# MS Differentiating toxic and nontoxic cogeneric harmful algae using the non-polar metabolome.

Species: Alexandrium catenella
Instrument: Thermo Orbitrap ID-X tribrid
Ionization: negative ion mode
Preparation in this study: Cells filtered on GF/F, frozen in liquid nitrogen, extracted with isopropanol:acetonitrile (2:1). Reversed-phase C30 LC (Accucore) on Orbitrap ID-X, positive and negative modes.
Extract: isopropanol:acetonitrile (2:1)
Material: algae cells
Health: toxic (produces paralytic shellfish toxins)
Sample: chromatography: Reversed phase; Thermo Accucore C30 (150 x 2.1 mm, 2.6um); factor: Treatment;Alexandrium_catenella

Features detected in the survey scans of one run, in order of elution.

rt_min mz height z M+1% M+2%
4.55 815.514 1.7e5 - - -
4.55 880.579 9.8e4 1 65 -
4.55 239.060 9.6e4 - - -
4.55 1133.967 9.5e4 - - -
4.56 875.553 4.2e5 1 66 -
4.56 845.546 3.0e5 1 53 -
4.56 675.465 2.2e5 1 50 -
4.56 795.563 1.3e5 - - -
4.56 703.503 1.3e5 1 67 -
4.56 1297.942 1.1e5 1 84 -
4.57 761.494 5.3e5 - - -
4.57 700.484 4.8e5 - - -
4.57 781.519 2.9e5 1 49 -
4.57 1601.166 1.5e5 1 107 64
4.57 435.007 1.1e5 - - -
4.57 1214.988 9.9e4 1 106 -
4.57 960.629 9.1e4 - - -
4.58 1295.024 1.7e5 1 89 -
4.58 827.510 1.0e5 1 58 -
4.58 997.519 8.6e4 - - -
4.59 965.492 1.9e5 1 69 -
4.59 1139.729 9.6e4 1 85 -
4.60 683.477 2.0e5 - - -
4.60 690.493 1.8e5 - - -
4.60 1502.086 3.0e5 1 101 50
4.60 826.567 2.2e5 - - -
4.60 592.494 2.1e5 1 46 -
4.60 576.499 9.8e4 - - -
4.61 710.496 1.2e5 1 45 -
4.61 949.534 1.1e5 - - -
4.61 1839.189 1.0e5 1 150 74
4.62 790.532 2.0e5 1 39 -
4.62 909.517 1.8e5 1 46 -
4.62 736.483 1.7e5 1 61 -
4.62 612.476 1.4e5 1 52 -
4.62 684.480 9.3e4 - - -
4.63 798.610 3.5e5 1 46 13
4.63 1132.627 3.1e5 1 67 25
4.63 830.564 1.7e5 1 49 -
4.63 789.529 8.6e4 - - -
4.64 913.535 8.4e4 - - -
4.65 578.479 2.7e5 1 32 -
4.65 867.546 1.8e5 1 38 -
4.66 852.584 1.4e5 1 56 -
4.66 977.652 1.3e5 1 77 -
4.67 173.436 1.1e5 - - -
4.68 849.574 2.6e5 1 56 -
4.68 1094.650 1.7e5 1 77 46
4.68 788.495 1.2e5 - - -
4.69 738.417 1.1e5 - - -
4.69 789.498 1.1e5 - - -
4.69 969.523 9.3e4 - - -
4.69 640.625 8.6e4 1 65 -
4.70 1656.164 2.4e5 1 138 69
4.70 1347.055 2.3e5 1 81 38
4.70 676.513 1.9e5 - - -
4.70 748.446 1.6e5 - - -
4.70 798.512 1.5e5 - - -
4.70 1206.039 1.3e5 1 60 -
4.70 1170.003 1.2e5 - - -
4.70 1182.002 1.2e5 - - -
4.70 300.992 1.1e5 - - -
4.70 811.519 1.0e5 - - -
4.70 702.441 9.6e4 - - -
4.70 628.511 8.7e4 - - -
4.70 742.530 8.5e4 - - -
4.71 703.527 3.2e5 1 46 -
4.71 1171.007 1.7e5 1 40 -
4.71 1320.032 1.5e5 1 81 35
4.71 1817.551 1.4e5 1 111 88
4.71 1184.018 1.3e5 1 71 -
4.71 961.642 1.1e5 - - -
4.71 797.542 9.5e4 - - -
4.71 643.846 9.2e4 - - -
4.71 751.444 8.8e4 - - -
4.72 1242.016 4.8e5 1 94 36
4.72 580.494 2.2e5 - - -
4.72 173.435 1.9e5 - - -
4.72 656.506 1.8e5 1 56 -
4.72 1213.028 1.6e5 - - -
4.72 720.451 1.6e5 - - -
4.72 896.699 1.4e5 1 60 -
4.72 635.500 1.3e5 1 37 -
4.72 630.507 1.2e5 1 56 -
4.72 1168.953 1.2e5 1 75 -
4.72 254.987 1.2e5 - - -
4.72 1043.561 1.0e5 - - -
4.72 766.505 1.0e5 1 70 -
4.72 418.996 9.0e4 - - -
4.72 742.505 8.7e4 - - -
4.72 951.513 8.4e4 1 72 -
4.72 760.504 5.2e5 1 42 -
4.72 603.513 3.8e5 1 36 29
4.72 673.521 2.3e5 - - -
4.72 1074.621 2.2e5 1 77 -
4.72 784.496 2.1e5 1 54 -
4.72 1097.879 1.4e5 1 72 -
4.72 218.989 1.0e5 - - -
4.72 677.516 1.0e5 - - -
4.72 745.574 1.0e5 - - -
4.72 739.516 9.9e4 - - -
4.72 706.480 9.8e4 - - -
4.72 668.523 9.5e4 - - -
4.72 1365.057 9.0e4 - - -
4.72 747.045 8.5e4 - - -
4.72 970.527 8.4e4 - - -
4.73 600.453 4.3e5 1 24 -
4.73 937.611 1.6e5 - - -
4.73 1025.550 1.5e5 1 73 -
4.73 1373.072 1.3e5 1 65 -
4.73 501.036 1.3e5 - - -
4.73 998.558 1.2e5 - - -
4.73 997.555 1.1e5 - - -
4.73 767.532 1.1e5 1 53 -
4.73 318.982 9.8e4 - - -
4.73 563.015 9.4e4 - - -
4.73 186.999 9.2e4 - - -
4.74 669.437 2.1e5 1 42 -
4.74 780.521 1.8e5 1 38 -
4.74 748.514 1.8e5 - - -
4.74 799.515 9.6e4 - - -
4.75 681.506 1.8e5 - - -
4.75 1100.992 1.6e5 1 69 -
4.75 423.007 1.5e5 - - -
4.75 173.435 1.4e5 - - -
4.75 467.014 9.7e4 - - -
4.75 609.451 9.5e4 - - -
4.75 837.535 9.5e4 - - -
4.75 537.018 8.7e4 - - -
4.76 514.460 2.1e5 1 30 -
4.76 355.019 1.8e5 - - -
4.76 878.567 1.7e5 1 34 -
4.76 176.998 1.2e5 - - -
4.76 209.004 1.0e5 - - -
4.76 156.981 9.0e4 - - -
4.76 745.646 8.8e4 - - -
4.77 1007.612 4.4e5 1 67 29
4.77 939.911 1.9e5 1 77 -
4.77 924.658 1.6e5 1 71 -
4.77 1403.414 1.1e5 - - -
4.77 368.999 8.8e4 - - -
4.77 753.512 8.5e4 - - -
4.78 1000.665 1.5e5 - - -
4.78 835.538 1.4e5 1 53 -
4.78 867.545 1.1e5 - - -
4.79 963.627 4.9e5 1 58 23
4.79 1078.682 3.9e5 1 72 34
4.79 677.480 1.8e5 1 42 -
4.79 801.564 1.2e5 - - -
4.79 1205.776 1.1e5 - - -
4.79 627.465 8.8e4 - - -
4.80 815.604 2.8e5 1 64 -
4.80 917.544 2.6e5 1 63 28
4.80 975.955 2.4e5 1 81 -
4.80 226.995 1.2e5 - - -
4.80 194.989 9.9e4 - - -
4.80 1124.660 9.5e4 - - -
4.81 856.579 2.3e5 1 53 -
4.81 1146.669 1.1e5 1 78 -
4.81 351.008 1.0e5 - - -
4.81 855.537 9.5e4 1 61 -
4.81 611.033 8.6e4 - - -
4.82 904.583 2.4e5 1 61 -
4.83 821.546 2.3e5 1 53 -
4.83 843.527 1.7e5 1 53 -
4.83 1125.664 8.4e4 - - -
4.84 704.508 3.6e5 1 38 -
4.84 591.471 1.6e5 1 32 -
4.84 259.002 1.5e5 - - -
4.84 513.457 1.2e5 - - -
4.84 1067.647 1.2e5 1 92 -
4.84 248.961 3.6e5 - - -
4.84 1035.643 1.6e5 - - -
4.84 626.492 1.3e5 - - -
4.84 825.574 1.3e5 1 56 -
4.84 273.017 1.2e5 - - -
4.85 637.461 3.2e5 1 35 -
4.85 703.496 1.2e5 - - -
4.85 566.478 1.2e5 1 34 -
4.85 591.572 8.8e4 - - -
4.86 750.498 1.2e5 - - -
4.87 1036.646 1.3e5 1 28 -
4.87 593.082 1.2e5 - - -
4.87 903.582 8.8e4 - - -
4.88 847.561 4.1e5 1 56 22
4.88 677.515 1.1e5 1 45 -
4.88 774.537 1.1e5 - - -
4.88 383.014 9.5e4 - - -
4.89 212.911 2.3e5 - - -
4.89 373.010 2.1e5 - - -
4.89 401.005 1.0e5 - - -
4.89 565.047 9.8e4 - - -
4.89 200.859 8.9e4 - - -
4.89 320.998 8.6e4 - - -
4.89 440.998 8.3e4 - - -
4.90 447.028 9.8e4 - - -
4.91 773.534 2.5e5 - - -
4.91 1175.630 1.0e5 1 89 -
4.91 326.988 9.0e4 - - -
4.92 997.555 1.7e5 1 72 25
4.92 353.004 1.0e5 - - -
4.93 1206.862 4.2e5 1 58 26
4.93 987.534 4.1e5 1 58 18
4.93 391.001 1.6e5 - - -
4.93 866.600 1.4e5 1 49 -
4.93 1107.703 1.1e5 1 89 -
4.93 606.510 1.0e5 - - -
4.93 877.621 8.6e4 1 81 -
4.94 159.975 5.0e5 - - -
4.94 967.508 3.1e5 1 81 17
4.94 692.508 2.8e5 1 40 -
4.94 614.492 2.7e5 1 36 37
4.94 156.981 2.0e5 - - -
4.94 1017.650 1.8e5 1 53 -
4.94 738.498 1.7e5 1 31 -
4.94 1021.592 1.4e5 - - -
4.94 981.602 1.0e5 1 60 -
4.94 578.515 1.0e5 - - -
4.95 739.516 3.3e5 1 42 -
4.95 960.679 1.7e5 1 57 -
4.95 397.889 1.5e5 - - -
4.95 465.268 1.2e5 - - -
4.95 894.562 8.9e4 - - -
4.96 653.480 4.7e5 1 39 -
4.96 1027.566 1.8e5 1 76 -
4.96 580.494 1.6e5 1 35 -
4.96 652.484 1.2e5 - - -
4.96 365.342 1.2e5 - - -
4.96 1089.668 1.0e5 1 90 -
4.96 840.585 1.0e5 - - -
4.96 1259.747 9.5e4 1 73 -
4.96 845.546 9.3e4 - - -
4.96 877.513 8.6e4 - - -
4.96 881.561 5.1e5 1 57 14
4.96 803.545 3.5e5 1 43 32
4.96 949.549 1.4e5 1 50 -
4.96 513.457 1.2e5 - - -
4.96 927.551 1.2e5 1 55 -
4.96 1022.595 1.1e5 - - -
4.96 1232.877 1.1e5 1 117 -
4.97 264.991 1.1e5 - - -
4.97 483.009 8.9e4 - - -
4.98 218.989 1.0e5 - - -
4.98 721.468 1.0e5 - - -
4.98 236.996 9.1e4 - - -
4.99 787.550 3.1e5 1 45 -
4.99 524.489 2.7e5 1 18 -
4.99 637.461 1.9e5 1 41 -
4.99 957.524 1.3e5 1 75 -
5.00 194.989 9.9e4 - - -
5.00 921.650 9.3e4 1 54 -
5.00 1132.825 8.5e4 1 82 -
5.00 244.986 8.4e4 - - -
5.01 465.018 1.0e5 - - -
5.02 358.994 1.5e5 - - -
5.02 368.999 9.9e4 - - -
5.03 775.550 2.3e5 1 46 -
5.03 323.013 1.6e5 - - -
5.03 385.010 9.4e4 - - -
5.03 547.022 9.0e4 - - -
5.03 283.001 8.9e4 - - -
5.04 999.534 2.5e5 1 73 -
5.04 809.499 2.2e5 1 44 -
5.04 583.038 1.1e5 - - -
5.04 764.513 1.1e5 - - -
5.04 429.037 8.5e4 - - -
5.05 695.522 2.9e5 1 42 -
5.05 988.710 1.2e5 1 68 -
5.05 763.509 1.1e5 - - -
5.05 220.984 8.5e4 - - -
5.06 851.550 3.1e5 1 46 -
5.06 867.546 1.3e5 - - -
5.06 919.538 1.2e5 1 48 -
5.06 959.626 9.6e4 - - -
5.06 617.482 9.3e4 - - -
5.06 351.008 8.9e4 - - -
5.06 405.071 8.4e4 - - -
5.07 299.099 3.7e5 1 13 -
5.07 716.524 1.6e5 1 34 34
5.07 650.536 9.9e4 - - -
5.07 1014.553 9.8e4 - - -
5.08 703.496 5.0e5 1 41 -
5.08 800.561 3.0e5 1 33 -
5.08 771.484 2.4e5 1 39 -
5.08 681.531 1.1e5 - - -
5.09 702.500 1.6e5 - - -
5.09 765.531 1.4e5 1 44 -
5.09 797.615 1.4e5 1 59 -
5.09 387.026 1.2e5 - - -
5.09 877.566 1.7e5 1 61 -
5.09 308.998 1.6e5 - - -
5.09 473.005 1.0e5 - - -
5.09 479.091 9.4e4 - - -
5.09 1025.550 8.7e4 - - -
5.09 597.017 8.6e4 - - -
5.09 295.001 8.4e4 - - -
5.10 1005.683 3.2e5 1 75 24
5.10 972.715 1.1e5 1 67 -
5.10 269.002 9.3e4 - - -
5.11 1173.292 5.3e5 1 115 81
5.11 971.666 2.7e5 1 57 18
5.11 662.536 1.7e5 1 45 -
5.12 580.494 2.6e5 1 38 -
5.12 241.011 1.1e5 - - -
5.12 247.000 9.6e4 - - -
5.13 639.484 4.8e5 1 39 -
5.13 729.512 2.4e5 1 38 -
5.13 1045.681 2.3e5 1 69 23
5.13 797.500 1.2e5 - - -
5.13 730.524 9.2e4 - - -
5.13 1071.697 8.7e4 - - -
5.13 779.547 8.6e4 - - -
5.14 981.524 1.2e5 1 79 -
5.14 533.043 9.8e4 - - -
5.14 213.015 9.7e4 - - -
5.14 533.006 8.9e4 - - -
5.15 345.104 2.1e5 - - -
5.15 640.552 1.2e5 - - -
5.15 708.540 1.2e5 1 52 -
5.15 419.032 1.2e5 - - -
5.15 1013.673 1.1e5 1 68 -
5.15 194.989 9.1e4 - - -
5.15 415.021 8.8e4 - - -
5.16 276.992 1.1e5 - - -
5.16 173.435 1.1e5 - - -
5.16 951.513 1.1e5 1 79 -
5.17 951.591 4.9e5 1 63 19
5.17 769.547 4.8e5 1 47 14
5.17 341.004 1.8e5 - - -
5.17 192.989 1.5e5 - - -
5.17 1080.698 8.7e4 1 84 -
5.18 350.988 9.5e4 - - -
5.18 369.035 9.2e4 - - -
5.19 795.563 2.4e5 1 54 -
5.19 291.008 2.0e5 - - -
5.19 706.524 1.4e5 - - -
5.19 505.011 1.1e5 - - -
5.19 305.023 9.5e4 - - -
5.19 370.994 8.7e4 - - -
5.20 1227.670 9.8e4 1 79 -
5.21 695.503 2.5e5 1 46 -
5.21 749.534 3.5e5 1 41 13
5.21 1086.649 2.2e5 1 67 26
5.22 511.485 1.4e5 1 43 -
5.23 584.525 1.1e5 - - -
5.23 1064.651 8.6e4 1 64 -
5.24 1856.349 4.5e5 1 143 77
5.24 1066.655 3.4e5 1 63 26
5.24 828.583 1.8e5 1 72 -
5.24 411.384 1.5e5 - - -
5.24 638.536 1.2e5 - - -
5.25 635.489 4.7e5 1 29 -
5.25 1161.820 2.2e5 1 77 35
5.25 891.600 1.6e5 1 52 -
5.25 1541.165 1.5e5 1 97 48
5.25 1279.973 1.2e5 - - -
5.25 571.497 1.1e5 - - -
5.25 993.647 9.2e4 - - -
5.26 940.645 2.9e5 1 60 31
5.26 1253.974 2.5e5 1 83 32
5.27 1177.724 4.5e5 1 72 33
5.27 1490.058 2.4e5 1 121 86
5.27 1115.609 2.2e5 1 83 -
5.27 855.636 1.0e5 - - -
5.27 1085.773 9.1e4 1 55 -
5.27 711.027 8.7e4 - - -
5.28 967.544 1.1e5 - - -
5.28 1543.025 1.0e5 - - -
5.29 1859.205 3.8e5 1 132 106
5.29 969.556 2.0e5 1 72 -
5.29 1684.082 1.7e5 1 114 91
5.29 401.005 9.3e4 - - -
5.29 984.542 8.8e4 - - -
5.30 764.581 5.3e5 1 41 13
5.30 1023.520 3.4e5 - - -
5.30 1928.196 8.4e4 1 78 -
5.31 747.484 5.0e5 1 42 -
5.31 1132.825 2.1e5 1 105 -
5.31 746.487 1.3e5 - - -
5.32 943.501 3.9e5 1 65 18
5.32 1836.062 1.4e5 1 153 110
5.32 946.501 1.3e5 - - -
5.33 1069.666 4.0e5 - - -
5.33 705.512 1.7e5 1 56 -
5.33 664.309 1.7e5 - - -
5.33 1024.517 1.6e5 1 57 -
5.33 1570.035 1.3e5 1 86 56
5.33 1012.710 1.8e5 1 75 -
5.33 773.500 1.5e5 1 36 -
5.33 1089.504 1.5e5 1 74 -
5.35 1070.670 2.8e5 1 21 -
5.35 722.503 2.2e5 1 43 -
5.35 676.513 1.6e5 1 46 -
5.35 1517.057 9.8e4 1 116 -
5.35 1566.966 8.5e4 - - -
5.35 248.961 8.4e4 - - -
5.36 1403.847 1.7e5 1 81 -
5.36 598.497 1.2e5 - - -
5.36 843.545 1.2e5 - - -
5.37 775.558 5.1e5 1 50 17
